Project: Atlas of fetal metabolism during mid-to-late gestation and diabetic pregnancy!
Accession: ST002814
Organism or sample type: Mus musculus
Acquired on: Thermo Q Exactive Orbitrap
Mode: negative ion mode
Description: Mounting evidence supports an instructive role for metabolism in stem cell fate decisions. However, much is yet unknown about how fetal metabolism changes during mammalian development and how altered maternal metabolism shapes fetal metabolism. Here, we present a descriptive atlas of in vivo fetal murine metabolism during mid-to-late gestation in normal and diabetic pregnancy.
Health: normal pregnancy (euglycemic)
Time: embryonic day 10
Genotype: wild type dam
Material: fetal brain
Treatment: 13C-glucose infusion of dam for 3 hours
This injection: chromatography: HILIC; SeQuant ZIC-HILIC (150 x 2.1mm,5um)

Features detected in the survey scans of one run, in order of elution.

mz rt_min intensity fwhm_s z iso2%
390.968 3.38 2.9e4 42 - -
218.113 3.38 2.8e4 35 - -
218.094 3.38 2.4e4 38 - -
321.080 3.38 1.9e4 45 - -
320.895 3.38 1.8e4 67 - -
144.110 3.38 1.2e4 16 - -
491.989 3.38 1.2e4 26 - -
100.039 3.38 1.1e4 54 - -
268.070 3.38 1.1e4 35 - -
437.213 3.43 2.0e5 35 1 -
182.987 3.43 9.4e4 48 - -
322.076 3.43 7.2e4 51 - -
163.017 3.43 4.8e4 32 - -
139.013 3.43 4.4e4 32 - -
194.905 3.43 4.0e4 44 - -
266.089 3.43 2.8e4 42 - -
200.002 3.43 2.1e4 92 - -
180.029 3.43 1.6e4 32 - -
166.080 3.43 1.6e4 29 - -
90.017 3.48 2.1e5 35 - -
240.084 3.48 1.4e5 45 1 -
392.068 3.48 1.4e5 35 1 -
281.098 3.48 1.3e5 41 - -
218.189 3.48 4.5e4 38 - -
218.139 3.48 4.4e4 32 - -
212.001 3.48 3.7e4 19 - -
218.020 3.48 2.9e4 32 - -
177.076 3.48 2.5e4 102 - -
182.979 3.48 2.2e4 41 - -
399.057 3.48 1.7e4 42 - -
218.058 3.48 1.3e4 23 - -
86.023 3.48 1.3e4 57 - -
400.053 3.54 7.3e4 38 1 -
88.011 3.54 7.2e4 32 - -
89.014 3.54 4.6e4 35 - -
236.023 3.54 3.9e4 13 - -
146.081 3.54 2.8e4 54 - -
94.969 3.54 2.3e4 70 - -
451.172 3.54 2.3e4 42 - -
256.059 3.54 1.8e4 45 - -
165.055 3.54 1.6e4 25 - -
129.999 3.54 1.3e4 54 - -
73.028 3.59 1.8e5 41 - -
429.190 3.59 4.7e4 51 1 -
180.040 3.59 3.9e4 54 - -
221.029 3.59 2.9e4 45 - -
132.011 3.59 2.7e4 32 - -
184.952 3.59 2.5e4 76 - -
140.977 3.59 2.2e4 82 - -
215.067 3.59 1.8e4 51 - -
256.093 3.59 1.8e4 29 - -
463.194 3.59 1.4e4 48 - -
277.931 3.59 1.2e4 35 - -
459.195 3.59 1.2e4 25 - -
177.091 3.59 9.4e3 32 - -
183.030 3.64 9.5e4 83 - -
182.934 3.64 9.0e4 29 - -
88.039 3.64 5.5e4 54 - -
257.924 3.64 1.9e4 131 - -
165.029 3.64 1.7e4 32 - -
358.879 3.64 1.4e4 35 - -
259.920 3.64 1.4e4 45 - -
145.060 3.64 1.3e4 25 - -
216.123 3.64 1.1e4 22 - -
123.055 3.64 1.0e4 22 - -
173.117 3.64 1.0e4 25 - -
408.114 3.69 9.3e4 25 1 -
276.931 3.69 5.9e4 144 - -
124.999 3.69 5.8e4 41 - -
298.913 3.69 4.8e4 99 - -
218.136 3.69 3.7e4 25 - -
133.060 3.69 3.4e4 44 - -
407.014 3.69 3.4e4 16 - -
153.029 3.69 2.7e4 48 - -
344.145 3.69 1.6e4 35 - -
330.086 3.69 1.3e4 16 - -
278.124 3.69 1.1e4 16 - -
103.014 3.69 1.0e4 26 - -
164.001 3.75 2.1e5 32 - -
71.012 3.75 1.2e5 61 - -
110.974 3.75 1.1e5 25 - -
210.985 3.75 8.0e4 32 - -
370.954 3.75 4.3e4 25 - -
462.191 3.75 4.1e4 86 - -
147.065 3.75 3.8e4 51 - -
362.969 3.75 3.0e4 41 - -
300.986 3.75 2.8e4 16 - -
166.039 3.75 2.6e4 38 - -
371.037 3.75 2.2e4 25 - -
165.993 3.75 1.8e4 22 - -
114.018 3.75 1.6e4 77 - -
328.106 3.75 1.5e4 22 - -
139.000 3.75 1.4e4 19 - -
172.133 3.75 1.4e4 25 - -
430.095 3.75 1.3e4 19 - -
416.099 3.75 1.2e4 16 - -
385.128 3.80 1.3e5 25 1 -
298.105 3.80 1.0e5 51 1 -
400.091 3.80 5.1e4 41 - -
187.999 3.80 4.2e4 38 - -
165.960 3.80 2.7e4 29 - -
170.019 3.80 2.3e4 32 - -
250.978 3.80 2.1e4 32 - -
202.071 3.80 1.9e4 51 - -
275.934 3.80 1.6e4 70 - -
109.039 3.80 1.3e4 38 - -
274.111 3.80 1.1e4 16 - -
164.983 3.80 1.0e4 25 - -
112.050 3.86 1.6e5 48 - -
373.053 3.86 2.1e4 22 - -
422.073 3.86 1.8e4 29 - -
142.050 3.91 1.6e5 48 1 -
339.982 3.91 9.2e4 38 - -
100.003 3.91 4.0e4 35 - -
216.087 3.91 2.8e4 58 - -
190.017 3.91 2.8e4 44 - -
166.009 3.91 2.1e4 32 - -
235.072 3.96 6.5e4 29 - -
72.992 3.96 2.8e4 38 - -
184.952 3.96 2.5e4 48 - -
377.105 3.96 2.2e4 29 - -
167.016 3.96 2.1e4 32 - -
379.171 3.96 2.1e4 16 - -
208.060 3.96 2.0e4 39 - -
387.134 3.96 1.8e4 19 - -
190.071 4.01 1.1e5 48 1 -
139.998 4.01 6.9e4 25 - -
199.038 4.01 4.8e4 35 - -
193.081 4.01 4.6e4 45 - -
180.032 4.01 3.6e4 58 - -
164.014 4.01 3.3e4 29 - -
368.028 4.01 2.3e4 19 - -
179.010 4.01 2.1e4 35 - -
355.015 4.01 2.1e4 16 - -
164.057 4.01 2.0e4 35 - -
470.008 4.01 1.8e4 112 - -
417.959 4.01 1.6e4 35 - -
203.092 4.01 1.3e4 51 - -
89.000 4.07 2.2e5 13 - -
338.036 4.07 1.2e5 32 - -
89.011 4.07 8.3e4 9 - -
181.026 4.07 7.9e4 48 - -
147.044 4.07 6.1e4 25 - -
82.953 4.07 4.7e4 22 - -
336.898 4.07 4.3e4 125 - -
296.099 4.07 3.2e4 38 - -
351.131 4.07 3.0e4 22 - -
375.159 4.07 2.7e4 26 - -
74.023 4.07 2.0e4 39 - -
94.991 4.07 1.7e4 54 - -
288.046 4.07 1.6e4 16 - -
215.128 4.12 6.4e4 61 - -
179.058 4.12 4.1e4 45 - -
185.028 4.12 3.2e4 57 - -
260.059 4.12 2.3e4 32 - -
203.032 4.12 2.0e4 19 - -
243.061 4.12 2.0e4 22 - -
222.061 4.12 1.3e4 16 - -
198.112 4.12 1.3e4 26 - -
183.042 4.17 1.4e5 42 - -
182.898 4.17 1.1e5 38 - -
89.017 4.17 9.8e4 26 - -
245.077 4.17 9.8e4 36 - -
201.056 4.17 6.8e4 26 - -
150.022 4.17 4.7e4 38 - -
350.108 4.17 4.3e4 38 - -
334.026 4.17 3.8e4 35 - -
165.996 4.17 3.6e4 64 - -
103.011 4.17 2.9e4 45 - -
94.955 4.17 2.6e4 170 - -
103.066 4.17 2.3e4 80 - -
410.086 4.17 2.2e4 16 - -
164.093 4.17 2.1e4 26 - -
197.019 4.17 1.7e4 54 - -
178.024 4.17 1.7e4 26 - -
110.034 4.17 1.7e4 35 - -
194.939 4.17 1.6e4 80 - -
90.003 4.22 1.5e5 23 - -
91.006 4.22 1.1e5 26 - -
90.035 4.22 1.1e5 33 - -
90.017 4.22 1.1e5 13 - -
365.087 4.22 2.8e4 29 - -
158.126 4.22 2.1e4 92 - -
193.050 4.22 2.1e4 77 - -
232.086 4.22 2.0e4 16 - -
353.114 4.22 2.0e4 26 - -
204.067 4.22 1.9e4 13 - -
163.039 4.22 1.6e4 25 - -
105.043 4.22 1.5e4 35 - -
224.021 4.28 2.2e5 16 1 -
221.011 4.28 2.1e5 26 - -
250.036 4.28 1.2e5 150 - -
359.124 4.28 1.2e5 45 - -
188.051 4.28 1.1e5 29 - -
239.039 4.28 1.1e5 29 - -
192.064 4.28 1.0e5 29 - -
122.966 4.28 8.2e4 150 - -
233.083 4.28 8.2e4 23 1 -
222.015 4.28 7.0e4 26 - -
115.019 4.28 6.6e4 23 - -
223.018 4.28 5.2e4 26 - -
236.093 4.28 5.0e4 23 - -
227.031 4.28 4.9e4 26 - -
377.141 4.28 4.7e4 153 - -
166.956 4.28 3.7e4 32 - -
272.018 4.28 3.5e4 32 - -
182.997 4.28 3.1e4 77 - -
238.043 4.28 2.7e4 33 - -
133.030 4.28 2.4e4 26 - -
363.081 4.28 2.4e4 26 - -
148.060 4.28 2.3e4 55 - -
355.097 4.28 1.8e4 83 - -
382.052 4.28 1.8e4 16 - -
421.167 4.28 1.7e4 80 - -
164.954 4.28 1.5e4 211 - -
448.175 4.28 1.2e4 29 - -
360.071 4.33 2.3e5 39 1 -
291.995 4.33 1.4e5 29 - -
270.975 4.33 1.3e5 26 - -
90.049 4.33 1.2e5 23 - -
91.053 4.33 9.3e4 36 - -
92.046 4.33 8.1e4 26 - -
172.060 4.33 6.8e4 33 - -
287.989 4.33 5.9e4 32 - -
149.055 4.33 5.6e4 30 - -
411.089 4.33 3.9e4 39 - -
366.962 4.33 3.7e4 23 - -
317.016 4.33 3.0e4 29 - -
154.024 4.33 2.9e4 45 - -
118.029 4.33 2.7e4 29 - -
174.040 4.33 2.4e4 42 - -
168.057 4.33 2.0e4 173 - -
243.123 4.33 1.9e4 26 - -
328.044 4.33 1.9e4 32 - -
219.041 4.33 1.4e4 17 - -
89.011 4.39 2.0e5 29 - -
89.029 4.39 1.3e5 33 - -
89.018 4.39 1.2e5 32 1 20
182.896 4.39 9.0e4 39 - -
91.052 4.39 8.3e4 19 - -
90.029 4.39 6.8e4 36 - -
223.038 4.39 6.7e4 30 - -
217.034 4.39 6.6e4 33 - -
154.946 4.39 6.5e4 33 - -
273.985 4.39 5.9e4 29 - -
162.022 4.39 5.7e4 36 - -
164.034 4.39 4.4e4 42 - -
290.999 4.39 3.6e4 23 - -
162.067 4.39 2.2e4 42 - -
330.130 4.39 2.2e4 29 - -
137.985 4.39 1.7e4 30 - -
226.082 4.44 1.2e5 30 - -
304.052 4.44 8.8e4 20 - -
92.039 4.44 6.5e4 29 - -
343.062 4.44 5.8e4 30 - -
237.087 4.44 4.9e4 23 - -
173.956 4.44 4.2e4 36 - -
269.978 4.44 3.9e4 26 - -
145.013 4.44 3.8e4 33 - -
130.080 4.44 3.8e4 13 - -
182.930 4.44 3.8e4 33 - -
232.924 4.44 3.4e4 48 - -
166.060 4.44 3.4e4 17 - -
208.934 4.44 3.0e4 29 - -
192.997 4.44 2.8e4 36 - -
174.954 4.44 2.5e4 42 - -
233.102 4.44 2.1e4 52 - -
130.066 4.44 2.1e4 26 - -
244.118 4.44 2.0e4 58 - -
347.110 4.44 1.7e4 17 - -
92.044 4.49 2.4e5 13 - -
270.101 4.49 1.0e5 26 - -
182.938 4.49 8.6e4 33 - -
90.036 4.49 8.0e4 26 - -
118.050 4.49 5.2e4 52 - -
135.030 4.49 4.3e4 30 - -
350.097 4.49 3.2e4 29 - -
131.083 4.49 3.2e4 29 - -
286.090 4.49 3.0e4 23 - -
362.077 4.49 3.0e4 36 - -
268.945 4.49 2.9e4 13 - -
229.092 4.49 2.8e4 30 - -
235.039 4.49 2.6e4 20 - -
137.026 4.49 2.6e4 211 - -
386.181 4.49 2.2e4 45 - -
219.077 4.49 2.0e4 20 - -
159.029 4.49 1.9e4 46 - -
177.039 4.49 1.9e4 48 - -
126.029 4.49 1.8e4 33 - -
207.076 4.55 1.0e5 26 - -
348.090 4.55 8.1e4 33 - -
130.102 4.55 7.4e4 29 - -
325.967 4.55 6.7e4 17 - -
79.956 4.55 6.0e4 87 - -
130.091 4.55 5.4e4 33 - -
174.076 4.55 4.2e4 36 - -
272.108 4.55 3.9e4 20 - -
324.165 4.55 3.9e4 17 - -
220.118 4.55 3.5e4 32 - -
153.001 4.55 3.2e4 13 - -
226.074 4.55 2.8e4 23 - -
142.995 4.55 2.7e4 36 - -
393.071 4.55 2.0e4 20 - -
363.090 4.55 1.5e4 16 - -
204.087 4.61 1.8e5 36 - -
161.044 4.61 1.3e5 39 - -
302.000 4.61 1.0e5 16 - -
152.021 4.61 4.4e4 13 - -
152.051 4.61 4.2e4 16 - -
197.021 4.61 3.8e4 29 - -
182.974 4.61 3.1e4 278 - -
208.072 4.61 3.0e4 29 - -
196.072 4.61 2.8e4 29 - -
131.044 4.61 2.7e4 36 - -
128.049 4.61 2.3e4 29 - -
220.146 4.61 2.2e4 242 - -
78.994 4.61 2.1e4 23 - -
184.935 4.61 2.1e4 20 - -
151.952 4.61 2.0e4 29 - -
142.086 4.61 1.6e4 39 - -
264.108 4.66 1.6e5 36 1 -
158.117 4.66 1.5e5 36 1 -
130.125 4.66 8.0e4 36 - -
204.114 4.66 6.2e4 36 - -
266.115 4.66 6.0e4 36 - -
184.097 4.66 4.4e4 33 - -
173.983 4.66 3.2e4 29 - -
308.073 4.66 3.0e4 42 - -
171.003 4.66 2.7e4 52 - -
166.076 4.66 2.7e4 81 - -
339.122 4.66 1.7e4 29 - -
159.076 4.66 1.4e4 23 - -
127.013 4.66 1.2e4 42 - -
217.082 4.72 2.3e5 36 1 21
89.000 4.72 2.0e5 26 - -
235.953 4.72 1.8e5 38 - -
220.092 4.72 9.4e4 32 - -
182.988 4.72 9.2e4 54 - -
182.956 4.72 7.2e4 112 - -
130.046 4.72 7.0e4 16 - -
160.124 4.72 5.3e4 36 - -
136.006 4.72 4.2e4 32 - -
236.952 4.72 2.3e4 16 - -
77.013 4.72 1.8e4 89 - -
275.935 4.72 1.4e4 32 - -
72.968 4.72 1.1e4 26 - -
202.107 4.77 1.9e5 39 1 -
152.009 4.77 1.1e5 29 - -
273.076 4.77 9.5e4 29 - -
176.055 4.77 9.5e4 32 1 14
281.098 4.77 8.1e4 13 - -
300.119 4.77 5.4e4 23 - -
280.078 4.77 4.5e4 19 - -
130.127 4.77 4.0e4 16 - -
444.197 4.77 3.6e4 35 - -
213.012 4.77 3.3e4 19 - -
251.031 4.77 3.3e4 22 - -
101.979 4.77 3.2e4 19 - -
166.030 4.77 2.9e4 87 - -
123.987 4.77 2.9e4 22 - -
130.013 4.77 2.1e4 35 - -
200.002 4.77 1.6e4 29 - -
169.086 4.77 1.5e4 35 - -
182.936 4.82 1.1e5 109 - -
236.004 4.82 9.3e4 42 - -
144.974 4.82 8.2e4 55 - -
201.112 4.82 7.8e4 39 - -
130.070 4.82 7.6e4 32 - -
296.073 4.82 6.4e4 29 - -
179.066 4.82 5.8e4 26 - -
130.104 4.82 3.9e4 26 - -
184.932 4.82 3.7e4 132 - -
166.110 4.82 2.8e4 160 - -
151.025 4.82 2.0e4 22 - -
160.948 4.82 1.9e4 125 - -
128.018 4.82 1.9e4 26 - -
158.019 4.82 1.6e4 19 - -
339.926 4.82 1.2e4 22 - -
178.045 4.82 1.1e4 19 - -
112.014 4.88 5.9e4 25 - -
283.133 4.88 5.1e4 32 - -
134.081 4.88 3.4e4 29 - -
250.067 4.88 2.9e4 22 - -
150.016 4.88 2.6e4 32 - -
266.089 4.88 1.9e4 22 - -
162.076 4.88 1.4e4 26 - -
187.071 4.93 2.4e5 29 1 -
150.038 4.93 1.0e5 25 - -
253.049 4.93 6.4e4 29 - -
188.035 4.93 5.8e4 25 - -
244.031 4.93 4.5e4 22 - -
233.021 4.93 4.2e4 19 - -
148.023 4.93 3.0e4 22 - -
134.972 4.93 2.5e4 71 - -
265.122 4.93 2.4e4 16 - -
212.059 4.93 2.3e4 26 - -
439.128 4.93 1.7e4 29 - -
418.182 4.93 1.7e4 32 - -
127.050 4.93 1.6e4 38 - -
211.108 4.93 1.6e4 42 - -
